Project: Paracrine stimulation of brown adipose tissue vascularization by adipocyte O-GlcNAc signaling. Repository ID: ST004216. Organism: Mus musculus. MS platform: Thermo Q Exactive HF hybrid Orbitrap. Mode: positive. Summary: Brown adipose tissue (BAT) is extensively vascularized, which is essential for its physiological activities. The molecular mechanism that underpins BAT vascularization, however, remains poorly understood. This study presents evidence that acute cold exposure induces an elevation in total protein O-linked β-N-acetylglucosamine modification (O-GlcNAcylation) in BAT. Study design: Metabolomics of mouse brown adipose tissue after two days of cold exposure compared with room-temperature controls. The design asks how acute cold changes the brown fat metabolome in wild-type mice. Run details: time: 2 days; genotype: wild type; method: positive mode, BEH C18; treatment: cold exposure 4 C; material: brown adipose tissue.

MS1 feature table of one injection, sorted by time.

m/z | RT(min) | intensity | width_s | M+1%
208.1162 | 3.25 | 7.5e5 | 3 | 24
224.1283 | 3.25 | 4.8e5 | 237 | -
118.0864 | 3.26 | 3.6e6 | 13 | -
113.9638 | 3.26 | 1.9e6 | 2 | 4
132.9584 | 3.26 | 1.7e6 | 9 | -
139.0731 | 3.26 | 9.6e5 | 3 | -
414.2184 | 3.26 | 8.4e5 | 3 | 25
170.0602 | 3.27 | 4.3e5 | 3 | -
227.0791 | 3.27 | 3.8e5 | 3 | -
409.1870 | 3.27 | 3.6e5 | 3 | -
159.0919 | 3.28 | 2.1e6 | 3 | 10
146.0602 | 3.28 | 1.8e6 | 4 | 10
130.0653 | 3.28 | 1.4e6 | 3 | 9
118.0652 | 3.28 | 1.0e6 | 3 | 10
206.0947 | 3.28 | 9.2e5 | 3 | 12
144.0809 | 3.28 | 8.9e5 | 3 | 15
132.0809 | 3.28 | 8.8e5 | 3 | -
84.9598 | 3.29 | 2.6e6 | 21 | -
73.0649 | 3.29 | 1.6e6 | 8 | -
97.9689 | 3.29 | 1.1e6 | 404 | -
161.9815 | 3.29 | 7.8e5 | 225 | -
160.0759 | 3.29 | 6.9e5 | 3 | 11
121.0078 | 3.29 | 4.7e5 | 193 | -
205.1018 | 3.29 | 4.1e5 | 4 | -
223.1079 | 3.29 | 3.9e5 | 5 | 13
100.9569 | 3.29 | 3.4e5 | 12 | -
149.9612 | 3.30 | 2.9e6 | 31 | 3
98.9843 | 3.30 | 1.3e6 | 7 | -
191.9720 | 3.30 | 6.3e5 | 221 | -
149.0028 | 3.30 | 5.1e5 | 318 | -
113.9639 | 3.32 | 1.8e6 | 13 | -
221.1577 | 3.32 | 5.2e5 | 4 | -
218.1389 | 3.33 | 2.1e6 | 4 | 11
159.9694 | 3.33 | 1.6e6 | 10 | -
123.0554 | 3.33 | 1.1e6 | 238 | -
244.1544 | 3.38 | 9.7e5 | 2 | 15
115.0755 | 3.38 | 3.7e5 | 4 | -
231.1704 | 3.39 | 3.5e5 | 6 | -
276.1805 | 3.40 | 7.1e5 | 5 | 13
221.1577 | 3.40 | 6.5e5 | 4 | 9
218.1389 | 3.41 | 2.5e6 | 4 | 12
141.9588 | 3.43 | 5.1e6 | 15 | -
118.0864 | 3.43 | 3.1e6 | 4 | -
143.9592 | 3.43 | 1.8e6 | 7 | -
298.0967 | 3.44 | 4.5e6 | 4 | 12
181.9874 | 3.44 | 2.4e6 | 50 | -
159.9694 | 3.44 | 1.6e6 | 6 | 4
73.0649 | 3.44 | 1.2e6 | 7 | -
202.0171 | 3.44 | 3.9e5 | 2 | -
125.9864 | 3.45 | 3.6e5 | 9 | -
98.9843 | 3.46 | 1.2e6 | 16 | -
91.0391 | 3.46 | 8.6e5 | 17 | -
330.2022 | 3.48 | 4.7e5 | 5 | 16
281.1131 | 3.49 | 4.0e5 | 3 | -
143.9592 | 3.51 | 1.7e6 | 2 | -
73.0649 | 3.51 | 1.2e6 | 2 | -
159.9694 | 3.53 | 1.5e6 | 10 | -
181.9874 | 3.54 | 2.4e6 | 10 | -
192.0691 | 3.56 | 1.6e6 | 3 | 7
144.0657 | 3.56 | 7.0e5 | 4 | -
214.0511 | 3.56 | 5.4e5 | 3 | -
246.1701 | 3.56 | 4.3e5 | 4 | 13
143.9592 | 3.57 | 1.8e6 | 5 | -
89.9400 | 3.57 | 4.5e5 | 126 | -
113.9639 | 3.58 | 1.7e6 | 10 | -
114.0915 | 3.61 | 3.5e6 | 2 | 13
292.6064 | 3.61 | 8.0e5 | 3 | 20
227.5751 | 3.61 | 3.7e5 | 3 | -
141.9588 | 3.62 | 4.9e6 | 4 | -
73.0649 | 3.62 | 1.9e6 | 7 | -
206.0563 | 3.62 | 3.4e5 | 4 | 10
84.9598 | 3.63 | 2.4e6 | 9 | -
132.9584 | 3.63 | 1.7e6 | 16 | -
136.0735 | 3.63 | 7.0e5 | 4 | -
130.1592 | 3.64 | 1.8e6 | 6 | -
231.1705 | 3.64 | 1.1e6 | 4 | 10
98.9843 | 3.66 | 1.1e6 | 23 | -
231.1204 | 3.66 | 5.5e5 | 4 | 10
209.1386 | 3.66 | 3.5e5 | 4 | -
125.9864 | 3.66 | 3.4e5 | 9 | -
115.0755 | 3.67 | 2.9e6 | 2 | 13
143.9592 | 3.69 | 1.9e6 | 6 | -
137.0575 | 3.69 | 1.2e6 | 4 | 7
172.9772 | 3.70 | 3.8e6 | 7 | -
84.9598 | 3.70 | 2.5e6 | 4 | -
73.0649 | 3.70 | 2.3e6 | 4 | -
141.9588 | 3.71 | 4.9e6 | 5 | -
132.9584 | 3.71 | 1.8e6 | 5 | -
286.1761 | 3.71 | 6.1e5 | 6 | 16
143.9592 | 3.72 | 1.9e6 | 9 | -
113.9639 | 3.72 | 1.7e6 | 28 | -
172.9772 | 3.78 | 3.7e6 | 16 | -
174.1854 | 3.79 | 3.8e5 | 3 | -
359.1035 | 3.80 | 4.4e5 | 7 | 13
118.0864 | 3.83 | 3.2e6 | 4 | -
73.0649 | 3.83 | 2.5e6 | 8 | -
90.9478 | 3.83 | 6.5e5 | 182 | -
261.1445 | 3.83 | 6.0e5 | 3 | 12
181.9874 | 3.84 | 2.4e6 | 34 | -
132.9584 | 3.84 | 1.9e6 | 8 | -
159.9694 | 3.84 | 1.4e6 | 23 | -
161.9698 | 3.85 | 1.1e6 | 88 | -
163.9654 | 3.86 | 4.5e5 | 385 | -
125.9864 | 3.87 | 3.6e5 | 11 | -
105.9349 | 3.88 | 6.2e5 | 185 | -
153.9959 | 3.89 | 1.5e6 | 3 | 6
193.9885 | 3.90 | 2.8e6 | 4 | 6
143.9592 | 3.90 | 2.1e6 | 9 | -
186.0222 | 3.90 | 7.5e5 | 4 | 8
288.9702 | 3.90 | 6.7e5 | 3 | -
271.9311 | 3.90 | 3.5e5 | 4 | -
252.1231 | 3.91 | 3.4e6 | 3 | 14
261.1533 | 3.91 | 1.4e6 | 3 | -
118.9675 | 3.93 | 5.9e5 | 386 | -
292.1958 | 3.94 | 6.0e5 | 4 | 18
116.9721 | 3.95 | 1.4e6 | 54 | -
118.9428 | 3.95 | 6.5e5 | 210 | -
125.9864 | 3.95 | 3.5e5 | 4 | -
117.9799 | 3.96 | 3.7e5 | 331 | -
91.0391 | 3.98 | 1.1e6 | 33 | -
73.0649 | 3.99 | 2.8e6 | 9 | -
84.9598 | 3.99 | 2.8e6 | 17 | -
169.0473 | 3.99 | 2.2e6 | 3 | 7
132.9584 | 3.99 | 2.0e6 | 10 | -
129.0548 | 3.99 | 1.7e6 | 3 | 6
192.1055 | 3.99 | 1.6e6 | 3 | 8
116.9861 | 3.99 | 1.3e6 | 22 | -
101.0235 | 3.99 | 1.3e6 | 3 | -
175.0790 | 3.99 | 9.3e5 | 3 | 9
147.0654 | 3.99 | 8.4e5 | 3 | -
288.1705 | 3.99 | 6.5e5 | 4 | 18
250.0135 | 3.99 | 3.3e5 | 3 | -
141.9588 | 4.01 | 4.5e6 | 2 | -
265.1547 | 4.02 | 4.4e5 | 3 | -
172.9772 | 4.03 | 3.3e6 | 5 | -
84.9598 | 4.03 | 2.8e6 | 6 | -
149.9612 | 4.03 | 2.7e6 | 7 | -
143.9592 | 4.03 | 2.0e6 | 5 | -
125.9864 | 4.03 | 3.7e5 | 7 | -
141.9588 | 4.04 | 5.0e6 | 5 | -
118.0864 | 4.04 | 3.1e6 | 4 | -
73.0649 | 4.04 | 2.8e6 | 5 | -
160.1334 | 4.05 | 4.7e5 | 3 | 9
289.1216 | 4.05 | 3.5e5 | 4 | 14
164.9802 | 4.06 | 4.4e5 | 209 | -
132.9584 | 4.07 | 2.0e6 | 5 | -
252.1230 | 4.08 | 2.8e6 | 2 | 14
87.0806 | 4.08 | 1.0e6 | 5 | -
235.1806 | 4.08 | 5.2e5 | 4 | 16
261.1532 | 4.09 | 1.2e6 | 2 | -
118.0864 | 4.12 | 3.1e6 | 6 | -
320.1605 | 4.13 | 5.9e5 | 4 | 16
119.9506 | 4.13 | 5.1e5 | 230 | -
344.2279 | 4.13 | 3.5e5 | 4 | -
220.0640 | 4.13 | 3.4e5 | 3 | -
73.0649 | 4.14 | 2.8e6 | 4 | -
141.9588 | 4.15 | 4.7e6 | 4 | -
149.9612 | 4.15 | 2.6e6 | 3 | -
132.9584 | 4.15 | 2.1e6 | 4 | -
143.9592 | 4.15 | 2.0e6 | 5 | -
87.0806 | 4.15 | 1.6e6 | 4 | -
116.9721 | 4.15 | 1.3e6 | 7 | -
435.1876 | 4.15 | 6.5e5 | 5 | 21
116.9861 | 4.16 | 1.5e6 | 10 | -
104.9635 | 4.16 | 1.3e6 | 64 | -
141.9588 | 4.17 | 4.5e6 | 4 | -
118.0864 | 4.17 | 3.0e6 | 4 | -
302.1961 | 4.17 | 6.7e5 | 4 | 13
296.1653 | 4.17 | 6.3e5 | 3 | 16
73.0649 | 4.18 | 2.8e6 | 4 | -
172.9772 | 4.19 | 2.9e6 | 3 | -
84.9598 | 4.19 | 2.8e6 | 7 | -
149.9612 | 4.19 | 2.6e6 | 65 | -
125.9864 | 4.19 | 3.8e5 | 2 | -
132.9584 | 4.20 | 2.1e6 | 3 | -
91.0391 | 4.20 | 1.2e6 | 11 | -
245.1860 | 4.20 | 6.4e5 | 3 | 14
118.0864 | 4.23 | 3.1e6 | 3 | -
116.9861 | 4.23 | 1.6e6 | 6 | -
141.9588 | 4.24 | 4.9e6 | 5 | -
73.0649 | 4.24 | 2.9e6 | 3 | -
116.9721 | 4.24 | 1.3e6 | 4 | -
172.9772 | 4.25 | 3.0e6 | 17 | -
181.9874 | 4.25 | 2.3e6 | 4 | -
143.9592 | 4.25 | 2.0e6 | 7 | -
113.9639 | 4.25 | 1.6e6 | 4 | -
194.0815 | 4.26 | 1.8e6 | 3 | 10
296.1653 | 4.26 | 4.6e5 | 3 | 19
216.0634 | 4.26 | 3.8e5 | 4 | -
149.0236 | 4.27 | 2.1e6 | 4 | -
135.0442 | 4.28 | 1.2e6 | 2 | 11
141.9588 | 4.30 | 4.8e6 | 11 | -
113.0963 | 4.30 | 2.8e6 | 6 | 7
153.0888 | 4.30 | 1.3e6 | 5 | 9
159.9694 | 4.30 | 1.3e6 | 14 | -
95.0857 | 4.30 | 6.4e5 | 6 | 7
509.2689 | 4.31 | 3.3e5 | 3 | 81
176.1284 | 4.32 | 7.7e5 | 9 | 9
125.9864 | 4.32 | 3.6e5 | 8 | -
181.9875 | 4.33 | 2.2e6 | 11 | -
